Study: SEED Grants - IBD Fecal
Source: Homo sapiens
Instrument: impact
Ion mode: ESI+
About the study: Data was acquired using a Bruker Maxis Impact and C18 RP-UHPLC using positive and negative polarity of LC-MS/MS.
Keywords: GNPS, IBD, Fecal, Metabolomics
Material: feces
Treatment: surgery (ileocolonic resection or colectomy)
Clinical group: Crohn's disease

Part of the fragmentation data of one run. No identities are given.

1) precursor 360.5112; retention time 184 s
# Peak m/z|Abundance [%]
212.0361|100
149.0686|95
327.1198|27
150.0535|25
180.0329|20
122.0588|15
213.0381|14
180.0638|13
181.0712|12
134.0476|11

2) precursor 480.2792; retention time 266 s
# Peak m/z|Abundance [%]
238.1217|100
268.1321|59
239.1253|17
211.1106|15
269.1355|12
449.1990|11
182.0961|9
210.0899|8
224.0818|8
250.1217|6

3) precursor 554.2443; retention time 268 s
# Peak m/z|Abundance [%]
554.2453|100
536.2328|13
537.2382|5

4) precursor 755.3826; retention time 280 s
# Peak m/z|Abundance [%]
755.3840|100
405.1483|3

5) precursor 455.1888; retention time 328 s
# Peak m/z|Abundance [%]
266.1529|100
267.1552|21
210.1278|16
211.1296|5

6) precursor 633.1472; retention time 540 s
# Peak m/z|Abundance [%]
633.1515|100
357.0689|5
358.0716|5

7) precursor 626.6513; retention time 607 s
# Peak m/z|Abundance [%]
623.0306|100
624.0344|84
625.0383|14
541.0079|13
542.0090|8
622.0250|7
477.9917|7
559.0151|6
190.8996|5
456.9904|4

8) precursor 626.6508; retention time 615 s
# Peak m/z|Abundance [%]
623.0327|100
624.0331|77
541.0131|16
478.9928|7
542.0099|7
622.0282|7
559.0181|7
625.0337|6
540.0101|5
415.9734|3

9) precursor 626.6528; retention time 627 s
# Peak m/z|Abundance [%]
623.0309|100
624.0340|72
541.0098|12
625.0345|8
478.9891|7
542.0107|6
559.0219|5
622.0289|4
476.9976|4
456.9882|4

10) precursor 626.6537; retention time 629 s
# Peak m/z|Abundance [%]
623.0320|100
624.0336|74
541.0079|16
625.0336|9
559.0193|7
622.0302|6
542.0077|5
190.8995|5
540.0073|5
476.9982|4

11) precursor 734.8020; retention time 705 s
# Peak m/z|Abundance [%]
226.9500|100
158.9629|41
90.9769|15
362.9267|11
294.9375|7
430.9109|6
156.9892|4
292.9622|4

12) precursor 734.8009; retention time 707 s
# Peak m/z|Abundance [%]
226.9496|100
158.9621|33
362.9263|13
294.9319|7
292.9604|4
90.9749|4

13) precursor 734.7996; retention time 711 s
# Peak m/z|Abundance [%]
226.9498|100
158.9623|45
90.9774|14
294.9380|10
362.9292|9
227.9564|5
226.9073|4

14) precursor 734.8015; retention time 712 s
# Peak m/z|Abundance [%]
226.9498|100
158.9632|34
362.9305|18
294.9365|16
90.9766|15
156.9830|6
227.9619|5
